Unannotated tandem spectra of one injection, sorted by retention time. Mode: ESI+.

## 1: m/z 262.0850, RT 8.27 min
|| Mass || Rel. Int. [%] ||
|| 136.0741 || 100 ||
|| 107.0467 || 98 ||
|| 154.0741 || 69 ||
|| 217.0748 || 69 ||
|| 188.1066 || 25 ||
|| 155.0748 || 23 ||
|| 233.1275 || 21 ||
|| 113.0662 || 21 ||
|| 137.0713 || 17 ||
|| 130.0638 || 14 ||
|| 216.0653 || 14 ||
|| 95.0821 || 11 ||
|| 121.0527 || 11 ||
|| 173.0752 || 10 ||
|| 191.0534 || 10 ||
|| 219.0916 || 10 ||
|| 161.8002 || 10 ||
|| 114.0657 || 10 ||
|| 218.8646 || 10 ||
|| 119.0761 || 9 ||
|| 191.1167 || 9 ||
|| 119.0497 || 8 ||
|| 174.0685 || 8 ||
|| 175.0804 || 8 ||
|| 218.0520 || 8 ||
|| 131.0674 || 8 ||
|| 145.0130 || 8 ||
|| 109.0377 || 8 ||
|| 135.9271 || 8 ||
|| 169.0734 || 8 ||
|| 245.0875 || 8 ||
|| 153.0645 || 8 ||
|| 180.0977 || 8 ||
|| 158.0792 || 7 ||
|| 127.0816 || 7 ||
|| 158.0464 || 7 ||

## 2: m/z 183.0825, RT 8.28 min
|| Mass || Rel. Int. [%] ||
|| 115.0539 || 100 ||
|| 148.9650 || 46 ||
|| 103.0528 || 43 ||
|| 142.9433 || 34 ||
|| 114.9608 || 33 ||
|| 151.0205 || 31 ||
|| 134.9365 || 31 ||
|| 126.9660 || 29 ||
|| 142.0658 || 28 ||
|| 168.0601 || 27 ||
|| 105.9365 || 26 ||
|| 130.0635 || 25 ||
|| 137.0959 || 25 ||
|| 160.9125 || 24 ||
|| 149.0394 || 22 ||
|| 166.0628 || 22 ||
|| 125.0578 || 22 ||
|| 126.0470 || 20 ||
|| 99.9328 || 19 ||
|| 176.9868 || 19 ||
|| 170.9609 || 18 ||
|| 112.9496 || 18 ||
|| 136.9518 || 18 ||
|| 177.8872 || 17 ||
|| 167.0536 || 17 ||
|| 111.0915 || 17 ||

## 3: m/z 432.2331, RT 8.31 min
|| Mass || Rel. Int. [%] ||
|| 137.0691 || 100 ||
|| 182.1260 || 65 ||
|| 125.0701 || 24 ||
|| 221.1591 || 23 ||
|| 222.1593 || 18 ||
|| 294.2200 || 10 ||
|| 162.0032 || 8 ||
|| 255.0239 || 7 ||
|| 387.1841 || 7 ||
|| 239.9945 || 7 ||
|| 128.0601 || 7 ||
|| 331.9529 || 7 ||
|| 347.9971 || 7 ||
|| 249.1514 || 7 ||
|| 137.0264 || 6 ||
|| 271.1160 || 6 ||
|| 192.9614 || 6 ||
|| 280.0038 || 6 ||
|| 151.1389 || 6 ||
|| 278.0992 || 6 ||
|| 371.1853 || 6 ||
|| 134.9550 || 5 ||
|| 370.1790 || 5 ||
|| 387.1342 || 5 ||
|| 213.0993 || 5 ||
|| 201.1081 || 5 ||
|| 217.1611 || 5 ||
|| 266.1008 || 5 ||
|| 267.1723 || 5 ||
|| 223.1421 || 5 ||
|| 330.9648 || 5 ||
|| 388.1852 || 5 ||
|| 273.8684 || 5 ||
|| 251.0738 || 5 ||
|| 236.0999 || 5 ||
|| 328.0084 || 5 ||

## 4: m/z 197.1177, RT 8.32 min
|| Mass || Rel. Int. [%] ||
|| 154.0712 || 100 ||
|| 153.0631 || 41 ||
|| 100.0732 || 22 ||
|| 180.1006 || 20 ||
|| 141.1339 || 15 ||
|| 124.1108 || 13 ||
|| 98.0597 || 13 ||
|| 149.1058 || 11 ||
|| 155.0774 || 10 ||
|| 169.1366 || 8 ||
|| 125.1101 || 8 ||
|| 155.0100 || 7 ||
|| 152.1035 || 7 ||
|| 109.0838 || 7 ||
|| 113.0723 || 6 ||
|| 125.0694 || 6 ||
|| 99.0627 || 6 ||
|| 158.9306 || 5 ||
|| 123.9621 || 5 ||
|| 95.0837 || 5 ||
|| 170.1263 || 5 ||
|| 186.9351 || 5 ||
|| 122.0541 || 4 ||
|| 135.0436 || 4 ||
|| 135.9411 || 4 ||
|| 168.9911 || 4 ||
|| 106.0590 || 4 ||
|| 151.0860 || 4 ||
|| 153.9786 || 4 ||
|| 184.9620 || 4 ||
|| 107.0457 || 4 ||
|| 136.0712 || 4 ||
|| 195.0455 || 4 ||
|| 170.0360 || 4 ||
|| 137.0714 || 4 ||
|| 140.0330 || 4 ||

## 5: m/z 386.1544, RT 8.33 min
|| Mass || Rel. Int. [%] ||
|| 250.1538 || 100 ||
|| 233.1224 || 12 ||
|| 345.0688 || 7 ||
|| 299.0669 || 7 ||
|| 335.0842 || 5 ||
|| 251.1633 || 5 ||
|| 317.0786 || 5 ||
|| 137.0217 || 5 ||
|| 153.0885 || 3 ||

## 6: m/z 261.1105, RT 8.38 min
|| Mass || Rel. Int. [%] ||
|| 107.0476 || 100 ||
|| 136.0742 || 98 ||
|| 154.0704 || 45 ||
|| 155.0794 || 28 ||
|| 119.0470 || 20 ||
|| 98.0591 || 18 ||
|| 233.1288 || 14 ||
|| 147.0414 || 11 ||
|| 188.1069 || 11 ||
|| 137.0741 || 11 ||
|| 113.0678 || 11 ||
|| 96.0430 || 7 ||
|| 127.0874 || 5 ||
|| 216.1010 || 5 ||
|| 118.0615 || 4 ||
|| 156.0854 || 4 ||
|| 108.0485 || 4 ||
|| 188.0759 || 3 ||
|| 214.0576 || 3 ||

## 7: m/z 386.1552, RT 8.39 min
|| Mass || Rel. Int. [%] ||
|| 250.1504 || 100 ||
|| 251.1607 || 33 ||
|| 233.1256 || 21 ||
|| 98.0942 || 9 ||
|| 234.1304 || 8 ||
|| 338.9256 || 6 ||
|| 335.0907 || 6 ||
|| 224.0916 || 5 ||
|| 240.1067 || 5 ||
|| 212.9597 || 5 ||
|| 329.1648 || 5 ||
|| 132.0773 || 5 ||
|| 243.0538 || 5 ||
|| 356.9308 || 5 ||
|| 191.0921 || 5 ||
|| 167.9367 || 5 ||
|| 139.8824 || 5 ||
|| 163.1025 || 5 ||
|| 231.1153 || 4 ||
|| 213.9472 || 4 ||
|| 349.1031 || 4 ||
|| 155.0308 || 4 ||
|| 198.0565 || 4 ||
|| 231.0112 || 4 ||
|| 299.0699 || 4 ||
|| 298.1742 || 4 ||
|| 145.0347 || 4 ||
|| 146.0552 || 4 ||
|| 221.9579 || 4 ||
|| 256.0872 || 4 ||
|| 110.0840 || 4 ||
|| 244.8709 || 4 ||
|| 161.1045 || 4 ||
|| 164.1178 || 4 ||
|| 267.1602 || 4 ||
|| 152.9961 || 4 ||

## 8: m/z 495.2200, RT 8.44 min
|| Mass || Rel. Int. [%] ||
|| 259.1122 || 100 ||
|| 297.0481 || 28 ||
|| 447.1801 || 22 ||
|| 315.0616 || 19 ||
|| 281.0922 || 17 ||
|| 299.0843 || 16 ||
|| 317.1020 || 15 ||
|| 253.0640 || 13 ||
|| 271.0910 || 12 ||
|| 318.0657 || 12 ||
|| 465.1779 || 12 ||
|| 294.0743 || 12 ||
|| 179.1139 || 11 ||
|| 197.1286 || 11 ||
|| 141.9918 || 10 ||
|| 167.1148 || 10 ||
|| 235.0704 || 10 ||
|| 168.1153 || 9 ||
|| 345.0189 || 9 ||
|| 303.0092 || 9 ||
|| 283.0480 || 9 ||
|| 267.1063 || 9 ||
|| 209.0191 || 8 ||
|| 176.0601 || 8 ||
|| 282.0760 || 8 ||
|| 254.0981 || 8 ||
|| 150.0848 || 7 ||
|| 269.0040 || 7 ||
|| 281.0491 || 7 ||
|| 198.1279 || 7 ||
|| 200.9829 || 7 ||
|| 451.2366 || 7 ||
|| 249.0961 || 7 ||
|| 143.0347 || 7 ||
|| 271.0376 || 7 ||
|| 415.0569 || 7 ||

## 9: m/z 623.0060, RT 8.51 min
|| Mass || Rel. Int. [%] ||
|| 540.0052 || 100 ||
|| 477.9882 || 41 ||
|| 558.0179 || 37 ||
|| 475.9928 || 23 ||
|| 393.9691 || 22 ||
|| 455.9877 || 21 ||
|| 415.9713 || 17 ||
|| 331.9529 || 16 ||
|| 413.9754 || 16 ||
|| 351.9589 || 11 ||
|| 541.0075 || 10 ||
|| 289.9414 || 8 ||
|| 269.9366 || 7 ||
|| 290.9268 || 7 ||
|| 478.9843 || 7 ||
|| 457.9805 || 6 ||
|| 291.9365 || 6 ||
|| 333.9495 || 6 ||
|| 311.9444 || 5 ||
|| 329.9576 || 5 ||
|| 395.9648 || 5 ||
|| 373.9628 || 5 ||
|| 352.9461 || 4 ||
|| 354.9382 || 4 ||
|| 353.9543 || 4 ||

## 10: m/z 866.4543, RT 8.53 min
|| Mass || Rel. Int. [%] ||
|| 622.0280 || 100 ||
|| 864.4662 || 97 ||
|| 503.9173 || 88 ||
|| 313.8816 || 82 ||
|| 577.9371 || 71 ||
|| 480.3563 || 66 ||
|| 606.7036 || 57 ||
|| 448.8624 || 57 ||
|| 185.0442 || 54 ||
|| 440.8734 || 54 ||
|| 499.9897 || 54 ||
|| 477.5269 || 54 ||
|| 334.0788 || 53 ||
|| 488.4111 || 53 ||
|| 506.9570 || 53 ||
|| 863.4924 || 53 ||
|| 580.4849 || 52 ||
|| 644.0166 || 50 ||
|| 544.7890 || 50 ||
|| 532.0209 || 49 ||
|| 760.0582 || 49 ||
|| 249.1280 || 49 ||
|| 459.3915 || 49 ||
|| 850.3163 || 48 ||
|| 480.1966 || 47 ||
|| 241.1273 || 47 ||
|| 519.9713 || 47 ||
|| 513.8776 || 46 ||
|| 724.0122 || 46 ||
|| 309.0525 || 46 ||
|| 693.6724 || 46 ||
|| 301.1254 || 44 ||
|| 687.8453 || 44 ||
|| 458.5074 || 44 ||
|| 509.9838 || 43 ||
|| 709.5903 || 43 ||

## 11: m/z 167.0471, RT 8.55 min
|| Mass || Rel. Int. [%] ||
|| 151.0212 || 100 ||
|| 133.0122 || 74 ||
|| 134.0114 || 20 ||
|| 135.0089 || 14 ||
|| 152.0317 || 10 ||
|| 153.0188 || 8 ||
|| 118.9389 || 7 ||
|| 98.0687 || 7 ||
|| 149.0406 || 7 ||
|| 120.9243 || 7 ||
|| 124.1122 || 6 ||
|| 95.9867 || 6 ||
|| 152.9653 || 6 ||
|| 134.9540 || 6 ||
|| 114.9998 || 6 ||
|| 120.9729 || 5 ||
|| 130.9827 || 5 ||
|| 125.9651 || 5 ||
|| 108.9967 || 5 ||

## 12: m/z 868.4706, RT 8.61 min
|| Mass || Rel. Int. [%] ||
|| 866.4861 || 100 ||
|| 129.0492 || 59 ||
|| 253.1952 || 57 ||
|| 705.9844 || 52 ||
|| 216.1015 || 50 ||
|| 175.0293 || 48 ||
|| 259.0195 || 43 ||
|| 475.1338 || 43 ||
|| 622.0182 || 42 ||
|| 500.9049 || 42 ||
|| 222.1125 || 41 ||
|| 778.0943 || 41 ||
|| 244.1215 || 40 ||
|| 582.8229 || 40 ||
|| 682.6696 || 38 ||
|| 147.0661 || 35 ||
|| 482.7794 || 35 ||
|| 534.0471 || 35 ||
|| 579.9276 || 34 ||
|| 780.1084 || 34 ||
|| 713.1616 || 33 ||
|| 431.1749 || 33 ||
|| 368.0295 || 33 ||
|| 584.0222 || 33 ||
|| 211.0473 || 31 ||
|| 261.0357 || 31 ||
|| 487.9596 || 31 ||
|| 632.5731 || 31 ||
|| 254.0640 || 31 ||
|| 280.1145 || 31 ||
|| 329.0837 || 31 ||
|| 851.5209 || 31 ||
|| 242.1082 || 30 ||
|| 271.2098 || 30 ||
|| 545.9869 || 29 ||
|| 651.9137 || 29 ||

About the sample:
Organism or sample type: Pseudoalteromonas sp.
Mass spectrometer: maXis
Extract: ethyl acetate
Treatment: monoculture (no partner)
Medium: M1 agar
Strain: CO325X
Title: Pseudoalteromonas sp. genome mining.
